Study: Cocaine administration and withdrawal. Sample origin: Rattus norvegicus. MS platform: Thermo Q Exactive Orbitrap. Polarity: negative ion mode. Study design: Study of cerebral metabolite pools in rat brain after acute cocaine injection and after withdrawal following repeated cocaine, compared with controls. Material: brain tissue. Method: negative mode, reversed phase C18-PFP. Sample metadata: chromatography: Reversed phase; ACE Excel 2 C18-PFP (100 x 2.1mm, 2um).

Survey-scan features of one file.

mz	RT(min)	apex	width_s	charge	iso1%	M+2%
381.2	3.46	9.3e3	2	-	-	-
937.8	3.46	9.2e3	2	-	-	-
906.1	3.46	7.9e3	3	1	55	-
979.1	3.46	7.4e3	3	-	-	-
925.3	3.46	7.3e3	4	1	92	-
883.2	3.46	7.0e3	3	1	60	-
935.2	3.46	7.0e3	4	-	-	-
893.5	3.46	6.5e3	2	-	-	-
433.2	3.47	1.2e4	2	1	25	-
937.3	3.47	1.0e4	4	-	-	-
836.5	3.48	3.0e4	2	1	38	-
995.5	3.48	8.3e3	3	1	51	-
493.4	3.48	6.5e3	3	-	-	-
956.2	3.49	1.2e4	3	-	-	-
956.9	3.49	9.8e3	5	-	-	-
386.3	3.49	8.4e3	3	1	38	-
967.0	3.49	5.7e3	7	1	77	-
281.3	3.49	5.4e3	2	-	-	-
195.1	3.49	9.9e3	3	1	22	-
239.1	3.49	7.3e3	5	-	-	-
698.4	3.49	5.8e3	4	-	-	-
848.8	3.50	1.1e4	3	-	-	-
870.5	3.50	7.5e3	2	1	43	-
323.2	3.50	7.0e3	3	-	-	-
996.2	3.50	6.6e3	2	-	-	-
467.1	3.52	8.5e3	2	1	34	25
812.4	3.52	6.3e3	4	-	-	-
946.2	3.52	5.5e3	3	-	-	-
723.3	3.53	2.3e4	2	-	-	-
375.2	3.53	1.4e4	2	1	34	-
578.4	3.53	1.4e4	3	1	22	-
964.6	3.53	8.1e3	3	1	73	-
813.4	3.53	6.0e3	4	-	-	-
708.5	3.54	1.3e4	2	-	-	-
415.2	3.54	1.0e4	2	-	-	-
207.1	3.54	9.5e3	2	-	-	-
872.6	3.54	8.5e3	4	-	-	-
964.1	3.54	8.0e3	4	1	73	-
377.2	3.55	7.2e3	2	1	38	-
431.3	3.55	6.7e3	2	-	-	-
682.2	3.55	5.3e3	2	1	54	-
873.0	3.56	7.7e3	3	-	-	-
975.1	3.56	5.4e3	3	-	-	-
960.3	3.57	8.4e3	3	-	-	-
344.2	3.57	6.1e3	3	-	-	-
959.5	3.59	8.5e3	5	-	-	-
372.2	3.59	6.0e3	3	-	-	-
487.4	3.60	1.6e4	3	1	33	-
473.5	3.60	1.3e4	2	1	35	-
528.2	3.60	8.8e3	2	1	30	-
535.3	3.60	7.0e3	2	-	-	-
533.2	3.60	5.9e3	4	-	-	-
866.2	3.61	8.4e3	4	1	33	-
489.4	3.61	8.1e3	2	1	30	-
301.2	3.61	6.7e3	2	-	-	-
526.5	3.61	5.7e3	1	-	-	-
457.2	3.61	3.2e4	2	1	29	15
908.9	3.61	9.3e3	2	1	32	-
917.9	3.61	6.5e3	2	-	-	-
865.3	3.63	2.0e4	3	-	-	-
995.4	3.63	1.1e4	4	1	87	-
928.4	3.63	8.0e3	3	1	86	-
794.7	3.64	2.0e4	3	1	49	-
981.3	3.64	1.1e4	4	1	63	-
995.1	3.64	6.9e3	4	-	-	-
806.2	3.64	5.4e3	3	-	-	-
568.5	3.65	6.7e3	3	-	-	-
805.6	3.65	6.0e3	3	-	-	-
742.3	3.65	6.0e3	4	-	-	-
648.3	3.65	5.4e3	3	-	-	-
243.1	3.66	8.1e3	4	-	-	-
270.7	3.66	5.5e3	3	-	-	-
321.1	3.66	5.3e3	3	-	-	-
410.3	3.66	1.6e4	3	-	-	-
411.3	3.66	1.4e4	2	1	20	-
279.2	3.66	5.5e3	2	-	-	-
513.0	3.66	5.3e3	3	-	-	-
221.1	3.67	2.2e4	2	1	18	-
903.5	3.67	1.9e4	2	1	51	-
836.6	3.67	1.3e4	2	1	50	-
937.7	3.68	5.9e3	4	-	-	-
143.1	3.69	1.7e4	5	-	-	-
926.5	3.69	1.4e4	5	-	-	-
405.2	3.69	1.2e4	3	-	-	-
408.3	3.69	8.9e3	2	-	-	-
669.2	3.69	8.1e3	2	1	48	28
938.5	3.69	7.7e3	3	-	-	-
986.5	3.69	7.6e3	6	-	-	-
428.3	3.69	7.0e3	6	-	-	-
980.9	3.69	6.9e3	2	-	-	-
944.8	3.69	6.8e3	3	1	65	-
956.4	3.69	6.7e3	3	-	-	-
933.8	3.70	2.3e4	3	1	47	-
986.2	3.70	7.7e3	4	1	54	-
197.1	3.70	7.4e3	2	-	-	-
575.3	3.70	6.1e3	2	1	53	-
463.3	3.70	5.3e3	2	-	-	-
345.2	3.71	8.9e3	2	1	24	-
983.1	3.71	5.7e3	3	-	-	-
931.6	3.72	6.0e3	3	-	-	-
726.7	3.73	5.8e3	2	-	-	-
879.2	3.74	2.7e4	3	1	24	-
998.3	3.75	3.8e4	3	-	-	-
905.5	3.75	2.3e4	3	1	30	-
241.1	3.75	2.2e4	2	1	19	-
904.9	3.75	8.1e3	4	1	84	-
341.2	3.76	6.8e3	3	-	-	-
815.4	3.76	6.8e3	2	1	76	-
250.8	3.77	6.9e3	4	-	-	-
902.3	3.78	1.2e4	4	1	25	-
851.5	3.78	7.6e3	3	1	28	-
299.1	3.78	7.0e3	3	-	-	-
687.3	3.78	5.3e3	3	-	-	-
850.7	3.79	7.2e3	3	-	-	-
330.2	3.79	6.6e3	4	-	-	-
940.5	3.79	6.1e3	4	1	66	-
198.2	3.79	5.4e3	2	-	-	-
991.3	3.80	1.8e4	4	1	53	-
872.8	3.80	8.1e3	3	-	-	-
646.0	3.80	5.7e3	2	-	-	-
975.2	3.81	1.9e4	5	-	-	-
995.8	3.81	1.9e4	4	-	-	-
869.5	3.81	1.0e4	4	1	65	-
764.2	3.81	8.6e3	3	-	-	-
789.4	3.81	6.8e3	3	1	55	-
980.1	3.81	3.2e4	3	1	36	-
615.1	3.81	7.0e3	4	-	-	-
936.7	3.82	5.6e3	3	-	-	-
281.2	3.83	1.7e4	3	1	19	-
228.2	3.83	1.3e4	3	-	-	-
479.2	3.83	1.2e4	2	1	40	-
439.2	3.84	5.9e3	5	-	-	-
923.8	3.85	6.7e3	10	1	43	-
364.2	3.86	1.3e4	2	1	32	-
494.2	3.86	7.1e3	3	-	-	-
249.1	3.86	6.9e3	3	-	-	-
300.4	3.86	5.8e3	3	-	-	-
999.2	3.86	3.4e4	3	-	-	-
998.5	3.86	2.6e4	3	1	50	-
317.2	3.86	1.3e4	2	1	22	12
808.7	3.86	6.7e3	3	1	59	-
363.2	3.86	6.6e3	2	-	-	-
951.8	3.86	6.4e3	3	-	-	-
570.3	3.87	1.9e4	2	1	35	17
346.1	3.88	1.5e4	2	1	27	-
499.3	3.88	8.9e3	2	1	41	-
477.4	3.89	3.2e4	2	1	23	-
307.2	3.89	8.8e3	2	1	31	-
513.3	3.90	1.3e4	2	1	31	24
493.3	3.90	5.3e3	3	1	45	-
411.3	3.90	5.7e3	3	-	-	-
597.1	3.91	1.5e4	3	-	-	-
250.7	3.91	1.3e4	6	-	-	-
150.0	3.91	5.5e3	2	-	-	-
269.1	3.92	3.2e4	2	1	24	-
796.1	3.92	1.5e4	2	-	-	-
852.3	3.93	8.6e3	3	-	-	-
852.8	3.93	8.1e3	2	1	82	-
483.2	3.93	8.1e3	2	-	-	-
228.3	3.93	7.3e3	3	-	-	-
165.0	3.93	5.5e3	8	-	-	-
931.5	3.94	7.5e3	3	1	62	-
436.2	3.94	5.8e3	4	-	-	-
992.7	3.94	8.4e3	4	-	-	-
680.2	3.96	1.1e4	3	-	-	-
393.3	3.96	6.5e3	3	-	-	-
991.8	3.97	2.2e4	4	-	-	-
265.1	3.97	1.2e4	2	1	30	-
242.2	3.98	2.1e4	2	-	-	-
274.1	3.98	1.1e4	3	1	24	-
243.1	3.98	7.3e3	2	-	-	-
264.3	3.98	6.5e3	5	-	-	-
897.6	3.99	6.1e3	2	-	-	-
269.1	3.99	5.7e3	5	-	-	-
298.2	3.99	8.6e3	2	-	-	-
895.5	3.99	6.6e3	3	-	-	-
444.3	4.00	8.1e3	2	-	-	-
557.4	4.01	2.2e4	3	1	32	15
883.6	4.03	9.6e3	5	1	61	-
680.5	4.03	7.2e3	3	1	35	-
282.2	4.03	6.0e3	2	-	-	-
940.3	4.03	1.3e4	4	-	-	-
250.9	4.04	7.7e3	7	-	-	-
939.8	4.04	5.9e3	3	-	-	-
332.1	4.05	2.1e4	2	1	22	27
442.3	4.05	8.8e3	2	-	-	-
669.1	4.06	5.4e3	4	1	45	-
204.1	4.06	7.5e3	3	-	-	-
317.2	4.06	6.4e3	2	-	-	-
456.3	4.06	5.3e3	5	-	-	-
377.2	4.07	1.8e4	2	1	27	15
253.1	4.07	8.6e3	2	-	-	-
155.2	4.08	1.5e4	2	-	-	-
281.2	4.08	9.2e3	2	-	-	-
461.1	4.08	6.1e3	4	1	26	-
154.2	4.08	6.1e3	2	-	-	-
984.6	4.09	1.3e4	3	1	40	-
410.3	4.09	9.5e3	2	-	-	-
914.2	4.09	6.4e3	3	1	41	-
606.3	4.09	5.3e3	3	1	55	-
